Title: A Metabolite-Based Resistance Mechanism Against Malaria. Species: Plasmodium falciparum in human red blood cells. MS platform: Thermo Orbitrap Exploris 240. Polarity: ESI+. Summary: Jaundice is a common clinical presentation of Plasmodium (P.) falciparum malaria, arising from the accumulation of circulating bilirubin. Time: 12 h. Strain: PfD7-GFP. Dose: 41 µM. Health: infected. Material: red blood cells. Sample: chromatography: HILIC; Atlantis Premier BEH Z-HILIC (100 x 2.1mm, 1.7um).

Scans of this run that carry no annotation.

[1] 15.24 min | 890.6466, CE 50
> 25 % | 412.218 546.261 553.311 654.355 655.360 767.441 768.448 772.426 820.466 860.471 866.508 887.481
5–25 % | 400.161 425.218 428.163 428.247 464.221 467.185 538.224 554.294 568.288 569.310 620.850 636.841 637.337 693.391 725.375 728.385 759.680 763.425 795.417 833.454 842.484

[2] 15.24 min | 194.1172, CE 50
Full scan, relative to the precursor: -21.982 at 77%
> 25 % | 135.044 194.117
5–25 % | 58.065 68.959 107.049

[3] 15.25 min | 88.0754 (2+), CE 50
> 25 % | 43.018 70.065 88.076
5–25 % | 44.435 53.777 62.754 65.976 150.660

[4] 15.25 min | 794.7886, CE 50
> 25 % | 99.029 100.765 228.422

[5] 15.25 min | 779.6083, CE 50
> 25 % | 420.925 423.382 434.185 436.975 448.482 449.272 480.616 496.325 508.002 510.239 511.443 548.802 573.672 582.570 595.619 681.081 731.788 743.449 772.958

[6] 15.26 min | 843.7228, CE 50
> 25 % | 654.354

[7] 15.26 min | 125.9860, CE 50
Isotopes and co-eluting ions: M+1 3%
> 25 % | 84.960 108.044

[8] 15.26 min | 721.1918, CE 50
> 25 % | 417.981 429.038 443.063 463.432 479.131 535.294 536.978 540.875 589.341 598.523 623.179 632.351 632.482

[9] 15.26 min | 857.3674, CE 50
> 25 % | 527.516

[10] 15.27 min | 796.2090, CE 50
> 25 % | 736.071

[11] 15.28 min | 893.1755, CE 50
> 25 % | 526.507 656.865 694.708

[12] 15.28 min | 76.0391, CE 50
> 25 % | 41.029 45.655 76.039

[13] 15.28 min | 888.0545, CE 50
> 25 % | 110.072 120.081 226.792 257.104 302.970 347.116

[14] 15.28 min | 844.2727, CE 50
> 25 % | 500.062 840.889

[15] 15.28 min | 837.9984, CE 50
> 25 % | 439.868

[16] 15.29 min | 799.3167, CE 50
> 25 % | 416.080 467.196 606.870 767.451

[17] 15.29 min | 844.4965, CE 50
> 25 % | 447.358 487.179 767.450 841.294

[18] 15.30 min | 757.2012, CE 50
> 25 % | 483.933 654.356 745.827

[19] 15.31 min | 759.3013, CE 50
> 25 % | 442.502 650.356 726.542

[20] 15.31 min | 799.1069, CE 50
> 25 % | 532.286 654.356 751.441 776.119

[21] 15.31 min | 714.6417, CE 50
> 25 % | 80.937 84.044 84.081 86.097 211.992 244.248 271.005 712.791

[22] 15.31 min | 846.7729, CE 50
> 25 % | 411.884 746.161

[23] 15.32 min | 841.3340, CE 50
> 25 % | 467.186 497.220 553.312 654.357 655.362 656.364 749.446 750.433 767.443 768.444 820.490
5–25 % | 405.226 445.208 524.249 538.226 637.329 670.371 671.620 693.374 724.361 726.380 772.420 772.926 773.422 775.439 777.408 804.434 813.422 831.470

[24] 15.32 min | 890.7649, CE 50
> 25 % | 400.164 467.188 524.241 553.310 554.298 621.348 654.359 655.357 749.432 767.445 768.444 772.420 831.137 866.511
5–25 % | 412.223 466.279 479.273 497.211 500.267 528.248 538.219 637.334 656.860 693.389 694.390 708.359 720.389 773.431 775.139 813.426 820.480 821.474 829.456 880.494

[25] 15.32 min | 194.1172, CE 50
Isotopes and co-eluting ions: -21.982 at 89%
> 25 % | 58.065 135.044 194.117
5–25 % | 43.811 44.340 44.795 46.765 64.195 163.405

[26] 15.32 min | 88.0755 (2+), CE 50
> 25 % | 70.065 88.076
5–25 % | 42.899 43.018 45.330 48.988 49.015 51.184 61.590 82.560

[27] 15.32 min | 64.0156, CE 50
> 25 % | 49.962 55.129

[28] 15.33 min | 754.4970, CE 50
> 25 % | 121.085 242.891 293.699 735.937

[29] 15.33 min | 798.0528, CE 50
> 25 % | 797.427 2287.256

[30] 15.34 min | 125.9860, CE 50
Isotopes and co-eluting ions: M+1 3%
> 25 % | 45.824 58.822 84.960 108.045 120.292

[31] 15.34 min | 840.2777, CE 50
> 25 % | 676.822

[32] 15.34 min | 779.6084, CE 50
> 25 % | 695.193

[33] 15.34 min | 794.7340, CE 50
> 25 % | 86.821 102.081 111.306 111.440 124.076 142.520 194.456 228.439 261.146

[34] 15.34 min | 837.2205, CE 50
> 25 % | 110.071 120.081 134.980 248.283 270.929 493.165

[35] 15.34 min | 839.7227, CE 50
> 25 % | 110.072 120.081 231.066 510.162 663.273

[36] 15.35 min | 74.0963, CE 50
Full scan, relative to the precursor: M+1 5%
> 25 % | 74.096
5–25 % | 46.065

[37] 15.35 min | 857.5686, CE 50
> 25 % | 501.314 559.020 644.083

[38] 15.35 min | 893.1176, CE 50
> 25 % | 553.312 654.353

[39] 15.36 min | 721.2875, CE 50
> 25 % | 531.580 693.113

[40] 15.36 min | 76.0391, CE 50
> 25 % | 59.129 76.039
